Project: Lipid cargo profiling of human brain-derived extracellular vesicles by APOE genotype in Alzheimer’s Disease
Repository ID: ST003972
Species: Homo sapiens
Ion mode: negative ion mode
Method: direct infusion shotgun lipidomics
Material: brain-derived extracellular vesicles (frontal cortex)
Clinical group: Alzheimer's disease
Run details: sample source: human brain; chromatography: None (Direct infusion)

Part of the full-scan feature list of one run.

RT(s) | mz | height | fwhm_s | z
55 | 798.563 | 1.0e5 | 4 | -
56 | 580.363 | 7.0e4 | 9 | -
57 | 800.506 | 9.7e4 | 16 | -
57 | 752.558 | 9.4e4 | 18 | -
57 | 872.532 | 7.3e4 | 4 | -
57 | 794.508 | 7.0e4 | 29 | -
58 | 742.941 | 9.2e4 | 36 | -
58 | 892.930 | 8.1e4 | 4 | -
59 | 831.524 | 7.9e4 | 6 | -
60 | 859.532 | 1.5e5 | 17 | -
60 | 592.949 | 1.2e5 | 5 | -
60 | 756.519 | 7.5e4 | 31 | -
60 | 868.535 | 7.4e4 | 24 | -
60 | 677.492 | 7.1e4 | 20 | -
60 | 644.960 | 6.6e4 | 9 | -
60 | 763.570 | 6.6e4 | 15 | -
61 | 602.529 | 8.3e4 | 27 | -
62 | 870.515 | 7.5e4 | 10 | -
62 | 564.331 | 6.6e4 | 31 | -
62 | 781.572 | 7.6e4 | 18 | -
62 | 594.341 | 6.6e4 | 17 | -
63 | 851.659 | 9.3e4 | 12 | -
63 | 772.536 | 8.1e4 | 7 | -
63 | 799.566 | 7.6e4 | 14 | -
63 | 634.336 | 7.6e4 | 30 | -
63 | 853.508 | 7.5e4 | 20 | -
63 | 799.531 | 7.4e4 | 22 | -
63 | 922.657 | 6.9e4 | 24 | -
63 | 845.630 | 6.8e4 | 9 | -
63 | 702.545 | 6.6e4 | 10 | -
63 | 918.666 | 1.2e5 | 26 | 1
63 | 841.536 | 6.9e4 | 4 | -
63 | 950.533 | 6.9e4 | 8 | -
63 | 710.623 | 6.7e4 | 11 | -
64 | 700.485 | 7.7e4 | 21 | -
64 | 845.537 | 6.7e4 | 15 | -
65 | 886.684 | 7.0e4 | 16 | -
65 | 794.951 | 6.7e4 | 21 | -
66 | 866.521 | 9.3e4 | 63 | -
66 | 772.518 | 8.1e4 | 11 | -
66 | 737.511 | 7.0e4 | 8 | -
66 | 868.608 | 6.7e4 | 4 | -
66 | 965.561 | 6.7e4 | 20 | -
66 | 819.552 | 6.7e4 | 3 | -
66 | 703.520 | 6.5e4 | 8 | -
66 | 599.320 | 8.8e4 | 83 | -
66 | 835.568 | 7.4e4 | 52 | -
68 | 804.540 | 9.5e4 | 68 | -
68 | 671.595 | 6.7e4 | 4 | -
69 | 832.514 | 6.8e4 | 8 | -
69 | 752.559 | 1.2e5 | 14 | -
69 | 745.523 | 7.0e4 | 28 | -
70 | 842.934 | 8.2e4 | 24 | -
70 | 580.363 | 7.7e4 | 15 | -
70 | 870.555 | 7.6e4 | 10 | -
70 | 621.444 | 7.5e4 | 5 | -
71 | 826.558 | 7.8e4 | 38 | -
71 | 608.321 | 7.5e4 | 5 | -
71 | 830.552 | 6.9e4 | 28 | -
71 | 843.519 | 6.7e4 | 17 | -
71 | 860.538 | 8.4e4 | 17 | -
71 | 692.943 | 8.4e4 | 36 | -
71 | 772.536 | 7.7e4 | 10 | -
72 | 710.471 | 8.2e4 | 37 | -
74 | 794.568 | 9.2e4 | 5 | -
74 | 726.947 | 7.9e4 | 32 | -
74 | 630.207 | 7.6e4 | 33 | -
74 | 828.538 | 6.8e4 | 7 | -
74 | 597.429 | 6.5e4 | 5 | -
75 | 851.563 | 7.2e4 | 12 | -
76 | 788.507 | 6.8e4 | 31 | -
77 | 659.520 | 7.3e4 | 12 | -
78 | 872.842 | 7.3e4 | 14 | -
78 | 859.532 | 1.4e5 | 10 | -
78 | 752.558 | 8.6e4 | 13 | -
78 | 843.539 | 7.9e4 | 31 | -
78 | 772.519 | 6.9e4 | 8 | -
79 | 832.514 | 7.0e4 | 18 | -
79 | 668.379 | 6.7e4 | 5 | -
79 | 818.489 | 6.7e4 | 35 | -
80 | 868.535 | 7.5e4 | 8 | -
80 | 870.514 | 6.6e4 | 4 | -
80 | 763.527 | 8.6e4 | 64 | -
80 | 853.508 | 7.5e4 | 5 | -
81 | 576.954 | 9.4e4 | 28 | -
81 | 592.949 | 8.1e4 | 5 | -
81 | 904.950 | 7.6e4 | 11 | -
81 | 918.666 | 9.6e4 | 22 | -
81 | 850.636 | 9.0e4 | 8 | -
82 | 727.475 | 8.4e4 | 7 | -
82 | 794.568 | 7.2e4 | 14 | -
82 | 792.938 | 1.0e5 | 24 | -
82 | 631.508 | 7.9e4 | 8 | -
82 | 754.516 | 6.7e4 | 14 | -
82 | 627.476 | 6.7e4 | 13 | -
82 | 621.444 | 6.6e4 | 6 | -
83 | 782.567 | 7.7e4 | 8 | -
86 | 788.583 | 6.5e4 | 10 | -
86 | 660.554 | 7.1e4 | 28 | -
87 | 943.804 | 9.3e4 | 38 | -
87 | 798.564 | 8.6e4 | 8 | -
87 | 870.514 | 6.7e4 | 20 | -
88 | 859.531 | 1.4e5 | 12 | -
88 | 752.559 | 1.1e5 | 13 | 1
88 | 783.537 | 6.9e4 | 9 | -
88 | 594.341 | 6.8e4 | 13 | -
89 | 668.379 | 7.4e4 | 32 | -
89 | 773.554 | 6.5e4 | 7 | -
90 | 828.506 | 6.6e4 | 3 | -
91 | 556.304 | 9.5e4 | 19 | -
91 | 634.336 | 7.9e4 | 11 | -
91 | 870.623 | 6.6e4 | 6 | -
92 | 592.949 | 8.0e4 | 10 | -
92 | 965.561 | 7.5e4 | 26 | -
92 | 642.946 | 7.8e4 | 18 | -
92 | 845.630 | 7.0e4 | 15 | -
93 | 922.657 | 7.2e4 | 5 | -
94 | 631.508 | 8.5e4 | 70 | -
94 | 800.505 | 1.0e5 | 90 | -
94 | 841.536 | 6.9e4 | 37 | -
95 | 859.531 | 1.5e5 | 10 | -
95 | 900.527 | 9.1e4 | 40 | -
95 | 819.536 | 7.7e4 | 12 | -
95 | 737.511 | 7.4e4 | 7 | -
95 | 745.523 | 7.3e4 | 16 | -
95 | 796.600 | 6.6e4 | 6 | -
96 | 661.547 | 7.0e4 | 7 | -
96 | 752.559 | 9.7e4 | 5 | 1
96 | 870.624 | 7.5e4 | 9 | -
96 | 950.533 | 7.4e4 | 5 | -
96 | 614.528 | 7.0e4 | 8 | -
96 | 564.330 | 6.7e4 | 11 | -
97 | 715.003 | 7.9e4 | 34 | -
97 | 754.499 | 7.2e4 | 6 | -
98 | 742.941 | 8.2e4 | 5 | -
98 | 556.305 | 7.4e4 | 9 | -
99 | 763.570 | 7.1e4 | 4 | -
99 | 851.659 | 7.6e4 | 14 | -
100 | 830.551 | 8.0e4 | 12 | -
100 | 845.537 | 6.6e4 | 15 | -
100 | 655.563 | 6.5e4 | 9 | -
101 | 918.665 | 1.1e5 | 25 | -
101 | 659.520 | 7.2e4 | 21 | -
101 | 792.938 | 7.0e4 | 9 | -
102 | 859.530 | 1.5e5 | 13 | 1
102 | 594.341 | 7.4e4 | 25 | -
102 | 597.429 | 7.1e4 | 32 | -
102 | 703.507 | 6.9e4 | 12 | -
102 | 710.973 | 8.0e4 | 26 | -
103 | 700.485 | 8.6e4 | 8 | -
104 | 798.564 | 8.8e4 | 7 | -
104 | 660.955 | 6.5e4 | 27 | -
107 | 602.529 | 8.7e4 | 2 | -
107 | 826.558 | 6.9e4 | 5 | -
107 | 828.505 | 6.8e4 | 9 | -
108 | 736.989 | 8.6e4 | 59 | -
108 | 756.519 | 7.7e4 | 34 | -
108 | 947.515 | 6.7e4 | 7 | -
108 | 858.624 | 6.6e4 | 42 | -
109 | 655.563 | 7.7e4 | 62 | -
109 | 943.723 | 7.1e4 | 6 | -
110 | 867.522 | 6.6e4 | 15 | -
110 | 783.537 | 6.7e4 | 5 | -
111 | 850.648 | 1.8e5 | 4 | -
111 | 859.531 | 1.4e5 | 10 | -
111 | 668.576 | 1.1e5 | 12 | -
111 | 875.678 | 1.1e5 | 5 | -
111 | 763.511 | 1.0e5 | 9 | -
111 | 845.631 | 9.4e4 | 7 | -
111 | 871.535 | 8.7e4 | 37 | 1
111 | 854.502 | 8.1e4 | 12 | -
111 | 763.570 | 7.6e4 | 14 | -
111 | 818.489 | 7.5e4 | 5 | -
111 | 901.628 | 6.6e4 | 14 | -
111 | 802.520 | 2.1e5 | 82 | -
111 | 790.538 | 1.8e5 | 5 | -
111 | 799.566 | 9.3e4 | 49 | -
111 | 819.615 | 9.3e4 | 9 | -
111 | 782.567 | 7.7e4 | 15 | -
111 | 805.521 | 6.6e4 | 39 | -
112 | 856.499 | 9.2e4 | 57 | -
112 | 830.551 | 7.7e4 | 12 | -
112 | 758.491 | 7.6e4 | 34 | -
112 | 922.657 | 7.4e4 | 14 | -
112 | 703.507 | 6.7e4 | 17 | -
115 | 754.516 | 1.1e5 | 48 | -
115 | 700.485 | 9.0e4 | 8 | -
115 | 803.526 | 8.9e4 | 4 | -
115 | 835.568 | 8.9e4 | 16 | -
115 | 692.943 | 8.6e4 | 3 | -
115 | 894.945 | 7.1e4 | 33 | -
115 | 742.941 | 6.5e4 | 5 | -
116 | 859.532 | 1.5e5 | 7 | -
116 | 752.559 | 1.3e5 | 19 | -
116 | 988.845 | 8.6e4 | 15 | -
116 | 740.012 | 8.0e4 | 7 | -
116 | 943.723 | 8.0e4 | 5 | -
116 | 793.559 | 7.2e4 | 20 | -
117 | 715.571 | 8.0e4 | 18 | -
117 | 728.525 | 6.8e4 | 5 | -
